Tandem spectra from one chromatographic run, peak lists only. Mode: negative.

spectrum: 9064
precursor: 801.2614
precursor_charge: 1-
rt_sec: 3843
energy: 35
mz_array: [283.2052, 291.1106, 327.1250, 348.3105, 379.2047, 413.4616, 421.1853, 438.6987, 456.4759, 457.2991, 470.3870, 473.1187, 475.2245, 490.2180, 491.2246, 507.8948, 509.3188, 543.3699, 601.5952, 637.6153, 671.3708, 749.0623, 756.4004, 757.4955, 767.2795, 768.6547, 782.5293, 783.4089]
intensity_array: [7, 14, 15, 7, 34, 10, 8, 7, 12, 16, 7, 10, 13, 13, 37, 9, 100, 34, 8, 10, 12, 25, 12, 14, 15, 10, 15, 88]

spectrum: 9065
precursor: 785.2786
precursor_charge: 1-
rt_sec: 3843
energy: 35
mz_array: [327.1822, 421.4554, 429.2423, 431.1697, 447.3941, 455.2967, 456.3474, 458.1071, 475.2601, 491.2123, 492.2349, 509.1596, 510.2994, 533.1957, 534.2330, 552.5456, 620.8229, 622.4985, 655.4141, 656.4162, 728.1312, 734.3405, 749.2950, 750.8348, 751.5554, 752.4623, 767.4026, 768.4363]
intensity_array: [17, 10, 9, 11, 8, 7, 15, 10, 15, 34, 29, 58, 40, 10, 10, 15, 8, 13, 10, 18, 10, 16, 11, 11, 26, 16, 53, 100]

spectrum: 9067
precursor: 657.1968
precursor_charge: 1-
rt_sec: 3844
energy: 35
mz_array: [397.1772, 477.2661, 503.3019, 521.2287, 537.1862, 569.3484, 585.5037, 613.5040, 621.0101, 625.3830, 635.0266, 639.4074, 642.4470]
intensity_array: [6, 6, 100, 44, 3, 5, 4, 4, 6, 5, 5, 10, 4]

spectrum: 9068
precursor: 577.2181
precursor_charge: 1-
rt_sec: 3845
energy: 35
mz_array: [301.3039, 317.3384, 359.6693, 373.1760, 397.3214, 401.2543, 403.2352, 415.1624, 421.3097, 441.3119, 455.3313, 457.2908, 459.0101, 471.4929, 493.0134, 498.7512, 499.3741, 505.2963, 515.3378, 530.3423, 533.0745, 541.4052, 549.1389, 556.8702, 558.5742, 559.3218, 561.9307, 563.2683]
intensity_array: [5, 6, 10, 7, 11, 8, 100, 19, 8, 10, 15, 5, 17, 7, 10, 10, 7, 11, 32, 5, 6, 9, 11, 5, 20, 81, 7, 4]

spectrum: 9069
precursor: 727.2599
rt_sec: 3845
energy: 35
mz_array: [207.1362, 233.2070, 275.1439, 309.2141, 321.2569, 329.1468, 345.2495, 355.2408, 363.1750, 373.1638, 389.2023, 399.0559, 407.0844, 433.0462, 441.2023, 442.5077, 451.3096, 475.1327, 548.6997, 560.7739, 565.3264, 591.5295, 649.3425, 683.1592, 691.8889, 693.2778, 706.5075, 709.1448]
intensity_array: [14, 25, 22, 20, 23, 22, 16, 35, 15, 61, 31, 20, 77, 31, 27, 20, 60, 28, 19, 16, 41, 14, 42, 100, 24, 97, 14, 96]

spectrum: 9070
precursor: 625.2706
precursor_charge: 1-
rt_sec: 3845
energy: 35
mz_array: [315.1971, 333.3115, 349.2494, 363.0623, 366.4363, 367.2108, 579.3532, 607.1511]
intensity_array: [14, 5, 6, 3, 14, 100, 6, 9]

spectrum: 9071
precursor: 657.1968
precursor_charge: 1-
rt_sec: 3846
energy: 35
mz_array: [297.3637, 413.3730, 435.4175, 486.3151, 493.5865, 503.0024, 504.2042, 507.1656, 511.8659, 520.2625, 522.0711, 527.7935, 538.1119, 562.2145, 570.2891, 571.4267, 590.2260, 593.4524, 594.4755, 595.6761, 599.7753, 611.7813, 614.5844, 618.5488, 622.3369, 639.4244, 641.4084, 649.6546]
intensity_array: [5, 8, 5, 9, 6, 8, 100, 8, 4, 22, 21, 26, 5, 9, 4, 14, 5, 7, 4, 4, 4, 10, 17, 15, 10, 12, 13, 29]

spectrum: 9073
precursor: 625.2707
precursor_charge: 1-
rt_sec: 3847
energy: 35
mz_array: [187.0716, 315.2193, 333.1292, 349.2336, 366.1697, 367.2451, 607.2684]
intensity_array: [5, 11, 7, 9, 10, 100, 6]

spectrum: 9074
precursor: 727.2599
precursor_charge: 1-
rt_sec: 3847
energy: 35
mz_array: [243.1376, 275.2359, 309.1526, 311.1891, 321.2381, 329.1186, 337.2410, 355.3029, 373.1613, 389.2120, 407.1845, 417.2809, 433.2093, 450.2166, 451.2433, 519.6810, 565.4328, 605.1224, 649.3128, 667.2361, 675.4630, 681.0432, 683.1053, 683.7593, 693.3541, 697.4570, 708.3630, 709.3661]
intensity_array: [14, 27, 24, 22, 46, 34, 12, 39, 65, 19, 43, 17, 24, 18, 76, 14, 50, 29, 62, 15, 14, 22, 56, 19, 100, 17, 25, 70]

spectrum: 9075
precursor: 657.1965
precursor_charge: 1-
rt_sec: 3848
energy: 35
mz_array: [314.2529, 322.9973, 329.0062, 354.1685, 465.2228, 478.2003, 486.0765, 503.1382, 504.2527, 522.4261, 528.1117, 531.2089, 541.1031, 551.6706, 556.9495, 568.6014, 586.7203, 608.3760, 612.2023, 614.1915, 614.9786, 622.4233, 626.2455, 629.0972, 630.4087, 635.0786, 636.0581, 640.0839]
intensity_array: [8, 4, 6, 6, 7, 7, 6, 37, 100, 34, 5, 8, 28, 5, 9, 5, 11, 14, 5, 40, 6, 8, 28, 9, 10, 12, 28, 39]

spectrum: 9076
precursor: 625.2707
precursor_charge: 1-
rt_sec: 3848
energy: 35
mz_array: [186.9625, 315.2888, 333.0574, 349.0020, 350.1530, 367.1481, 368.2315, 563.3152, 607.2693, 608.3088]
intensity_array: [4, 13, 7, 6, 3, 100, 32, 9, 4, 6]

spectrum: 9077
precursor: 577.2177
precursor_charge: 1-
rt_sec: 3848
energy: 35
mz_array: [246.1183, 247.0949, 273.1324, 363.4324, 379.1852, 388.4023, 398.1865, 403.0007, 404.1951, 410.7480, 416.2112, 442.3754, 445.5009, 460.2554, 471.9592, 472.9956, 482.2502, 488.3464, 492.4013, 499.8367, 502.0799, 516.4687, 519.2109, 533.1771, 533.9807, 560.2908, 561.3008, 568.9770]
intensity_array: [7, 10, 6, 9, 6, 8, 6, 20, 100, 6, 10, 21, 9, 9, 7, 9, 44, 13, 15, 8, 16, 30, 9, 6, 15, 80, 10, 23]

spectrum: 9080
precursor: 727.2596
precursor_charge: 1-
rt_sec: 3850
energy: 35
mz_array: [232.9680, 243.0788, 275.2178, 309.0870, 329.2650, 355.1984, 372.6934, 373.3116, 389.2806, 406.6629, 407.3414, 433.2725, 450.5322, 451.3500, 563.2554, 565.4890, 605.5052, 609.3555, 627.3570, 631.4648, 649.3987, 665.3333, 680.3764, 682.7309, 683.3743, 693.2237, 708.2839, 709.2355]
intensity_array: [28, 19, 43, 17, 26, 50, 25, 61, 21, 12, 30, 32, 19, 59, 12, 14, 20, 13, 12, 17, 22, 13, 13, 24, 52, 100, 18, 39]

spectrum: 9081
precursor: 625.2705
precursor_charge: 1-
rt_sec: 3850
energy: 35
mz_array: [187.1108, 271.2490, 315.1584, 316.1613, 333.2093, 349.1899, 367.1219, 368.1849, 563.3327, 608.2088]
intensity_array: [4, 4, 15, 5, 7, 8, 100, 31, 9, 4]

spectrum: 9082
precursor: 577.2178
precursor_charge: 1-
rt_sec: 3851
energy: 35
mz_array: [189.2224, 219.1583, 346.0839, 360.3320, 364.2576, 388.3472, 403.2283, 404.2919, 414.9028, 416.0818, 448.4310, 460.2514, 472.3652, 477.3560, 481.9619, 486.4221, 516.3665, 518.2759, 524.1411, 531.8596, 532.5621, 533.5110, 534.2674, 538.0545, 559.6718, 560.3963, 563.4302]
intensity_array: [5, 4, 5, 3, 7, 7, 16, 100, 11, 11, 5, 13, 6, 5, 11, 3, 21, 4, 4, 14, 4, 17, 8, 6, 10, 33, 3]

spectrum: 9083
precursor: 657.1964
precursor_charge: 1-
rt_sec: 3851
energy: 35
mz_array: [268.0928, 274.9714, 308.9852, 345.0513, 360.8063, 364.0338, 403.1006, 454.1732, 503.2374, 504.2461, 504.8528, 520.3045, 521.0760, 522.4037, 567.4846, 577.3747, 586.4045, 600.5031, 611.7686, 613.0979, 614.3173, 615.5042, 619.9239, 628.1353, 634.9858, 636.4894, 639.6252, 640.3217]
intensity_array: [13, 9, 9, 11, 25, 17, 12, 18, 96, 100, 24, 14, 27, 12, 15, 59, 14, 42, 64, 48, 51, 26, 16, 16, 11, 9, 42, 15]

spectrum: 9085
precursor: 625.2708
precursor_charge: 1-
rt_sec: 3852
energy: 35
mz_array: [187.1032, 315.2512, 333.0533, 349.1587, 367.1674, 368.2119, 563.2375, 607.4059]
intensity_array: [4, 13, 7, 6, 100, 27, 3, 6]

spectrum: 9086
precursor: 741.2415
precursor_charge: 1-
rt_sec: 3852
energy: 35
mz_array: [243.0051, 299.3740, 323.2276, 329.1832, 355.2026, 373.1922, 389.2678, 405.0886, 407.2017, 410.9161, 433.1380, 451.2332, 465.2041, 555.2914, 577.6651, 619.4525, 623.4704, 635.4435, 645.4751, 653.0812, 679.0124, 679.6310, 681.5520, 695.3467, 696.0881, 697.3021, 703.0496, 723.3293]
intensity_array: [8, 7, 9, 7, 24, 35, 19, 16, 99, 10, 21, 9, 10, 10, 8, 21, 16, 8, 13, 9, 18, 14, 8, 10, 7, 100, 6, 63]

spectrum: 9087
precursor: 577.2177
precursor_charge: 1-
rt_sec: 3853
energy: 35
mz_array: [219.7850, 268.1573, 350.3087, 360.3657, 372.3312, 380.4378, 388.4052, 393.2798, 397.6777, 398.2996, 403.2720, 404.2906, 415.2702, 426.3488, 456.2249, 460.0975, 462.3290, 472.4197, 474.4552, 482.3358, 485.3079, 488.2848, 493.3130, 505.4963, 515.3322, 532.8709, 536.6993, 560.1910]
intensity_array: [7, 8, 6, 11, 17, 7, 11, 5, 5, 5, 67, 84, 12, 8, 11, 7, 10, 12, 7, 8, 4, 10, 8, 7, 9, 4, 9, 100]

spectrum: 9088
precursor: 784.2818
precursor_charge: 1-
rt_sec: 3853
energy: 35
mz_array: [256.1357, 290.1423, 326.3012, 378.2007, 379.3112, 412.3628, 438.0664, 454.3165, 455.3934, 456.2969, 472.1080, 474.2597, 490.1960, 508.3420, 562.1705, 593.5882, 618.2221, 654.4059, 662.1960, 688.4633, 731.9769, 732.6378, 738.4195, 740.5650, 748.8387, 750.1332, 765.6869, 766.3318]
intensity_array: [5, 9, 11, 18, 4, 6, 10, 13, 4, 18, 6, 8, 32, 39, 7, 4, 5, 18, 4, 5, 6, 11, 4, 6, 4, 15, 16, 100]

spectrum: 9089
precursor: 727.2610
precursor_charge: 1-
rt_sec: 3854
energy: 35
mz_array: [275.2241, 310.2343, 311.2615, 321.1733, 329.0850, 355.3373, 373.1954, 399.1526, 407.3987, 417.1888, 418.4421, 433.1982, 441.3616, 451.2237, 452.1136, 554.2022, 555.4691, 565.1595, 597.3705, 632.5174, 649.3696, 650.2814, 675.0865, 683.1210, 693.3107, 694.2485, 709.4565, 710.4205]
intensity_array: [20, 16, 13, 16, 49, 40, 37, 13, 26, 23, 12, 34, 13, 77, 26, 11, 11, 17, 11, 11, 47, 11, 13, 41, 100, 31, 57, 21]

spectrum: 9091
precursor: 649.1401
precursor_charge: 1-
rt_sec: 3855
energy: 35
mz_array: [287.0759, 367.2607, 389.2850, 390.1277, 391.2341, 484.2382, 518.9536, 519.8522, 522.0756, 524.9737, 589.3170, 601.3332, 605.3561, 606.9480, 616.9658, 630.6257, 631.3035]
intensity_array: [3, 3, 8, 5, 17, 3, 3, 5, 7, 5, 4, 11, 100, 6, 5, 10, 3]

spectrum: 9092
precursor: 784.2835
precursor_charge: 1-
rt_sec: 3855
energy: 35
mz_array: [245.0569, 256.1104, 290.1045, 291.1465, 326.1212, 378.1072, 385.7359, 412.0215, 420.1754, 430.4636, 446.2382, 454.2038, 456.2998, 474.2239, 489.3095, 490.2696, 507.5704, 508.2495, 654.4147, 655.4619, 688.4656, 722.4697, 732.2451, 740.1533, 748.2678, 750.2242, 765.4876, 766.4269]
intensity_array: [5, 5, 11, 6, 4, 31, 4, 10, 5, 8, 7, 9, 16, 7, 5, 28, 8, 75, 24, 4, 4, 7, 11, 7, 10, 25, 10, 100]

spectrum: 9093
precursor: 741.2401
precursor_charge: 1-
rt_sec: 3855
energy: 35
mz_array: [243.1069, 259.1775, 289.2848, 291.2130, 309.2055, 329.2016, 355.2221, 373.2213, 382.0396, 389.3116, 405.2242, 407.2454, 433.1862, 465.3155, 467.4371, 481.3702, 523.1709, 563.5610, 610.9738, 619.3568, 625.8610, 651.1031, 679.2029, 687.3134, 697.3545, 705.3721, 707.6262, 723.3382]
intensity_array: [19, 12, 10, 9, 8, 11, 16, 78, 8, 12, 13, 48, 36, 24, 11, 8, 14, 10, 17, 11, 7, 9, 22, 8, 78, 8, 7, 100]

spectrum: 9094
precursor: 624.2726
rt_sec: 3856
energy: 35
mz_array: [314.2542, 332.2852, 348.3939, 366.1458, 396.3268, 449.3286, 495.8745, 508.3799, 528.0869, 560.9955, 577.0542, 580.2339, 581.5158, 605.7477, 614.3406]
intensity_array: [5, 11, 3, 100, 6, 4, 5, 3, 6, 4, 6, 12, 5, 4, 6]

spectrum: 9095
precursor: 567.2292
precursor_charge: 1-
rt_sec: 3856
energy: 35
mz_array: [171.9765, 180.8498, 199.1745, 257.2843, 258.1366, 275.0068, 277.2645, 286.9574, 289.9671, 291.2238, 304.2473, 309.1690, 310.1765, 462.3306, 474.3997, 483.1951, 490.5571, 494.0754, 498.7210, 521.9866, 522.6429, 523.5279, 524.2275, 532.1582, 538.5668, 549.5894, 550.3627, 551.2433]
intensity_array: [11, 6, 6, 8, 18, 34, 6, 17, 6, 23, 10, 100, 54, 9, 13, 7, 8, 7, 5, 33, 10, 5, 14, 15, 13, 28, 33, 11]

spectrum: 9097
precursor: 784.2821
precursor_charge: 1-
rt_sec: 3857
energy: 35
mz_array: [257.0407, 290.1066, 308.2947, 326.1813, 344.1771, 378.1042, 379.2056, 386.3002, 438.2261, 446.3326, 454.3821, 456.3431, 474.3494, 489.6664, 490.3099, 507.2280, 508.2802, 653.3395, 654.3419, 688.6078, 722.3634, 731.9283, 732.5585, 740.7900, 748.4077, 750.3925, 765.4892, 766.3861]
intensity_array: [3, 9, 4, 3, 4, 25, 5, 5, 4, 9, 7, 14, 4, 5, 17, 5, 51, 5, 12, 5, 4, 9, 13, 3, 4, 6, 15, 100]

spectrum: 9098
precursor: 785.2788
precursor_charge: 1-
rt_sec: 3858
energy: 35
mz_array: [257.1026, 291.0810, 309.1853, 327.0842, 345.1237, 379.0630, 380.1763, 381.2270, 456.4536, 457.2307, 458.1965, 474.0388, 475.1129, 491.2093, 492.2276, 493.1912, 509.2069, 510.2466, 511.2198, 656.4200, 657.4229, 734.3761, 735.3509, 751.3710, 752.3060, 753.4221, 768.3543, 769.3705]
intensity_array: [9, 10, 12, 9, 6, 25, 6, 6, 8, 9, 8, 6, 7, 30, 20, 9, 29, 45, 23, 11, 11, 16, 7, 10, 14, 9, 100, 65]

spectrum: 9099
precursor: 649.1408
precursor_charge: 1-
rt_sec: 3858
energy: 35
mz_array: [287.2036, 309.0678, 389.1093, 390.1085, 391.3714, 412.3571, 471.2491, 536.6055, 547.4709, 602.6296, 603.2645, 605.2197, 606.2404, 617.3448, 619.3262, 631.3047, 640.1306]
intensity_array: [3, 4, 4, 4, 11, 4, 5, 6, 4, 8, 5, 100, 5, 3, 4, 21, 11]

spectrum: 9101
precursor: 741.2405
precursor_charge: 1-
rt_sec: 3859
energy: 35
mz_array: [233.0307, 251.1746, 275.3040, 291.2732, 309.3517, 323.1233, 329.1081, 337.3524, 355.2985, 373.2585, 389.0968, 405.1826, 407.3460, 409.2323, 433.2560, 439.4477, 554.4208, 563.3698, 567.3195, 593.1727, 645.2985, 652.1437, 653.4138, 665.2134, 679.3495, 695.1678, 697.1954, 723.2458]
intensity_array: [5, 5, 6, 6, 8, 6, 9, 9, 9, 20, 7, 56, 34, 6, 5, 7, 7, 6, 7, 5, 7, 5, 5, 6, 13, 5, 100, 55]

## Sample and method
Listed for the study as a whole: Petroselinum crispum, blank sample
Instrument: LTQ-FT (Thermo Fisher Scientific)
Sample: cultivar: Paramount; tissue: root; treatment: cultivation shelf grown, 15N labeled; organism: Petroselinum crispum
Title: LC-MS analysis of parsley
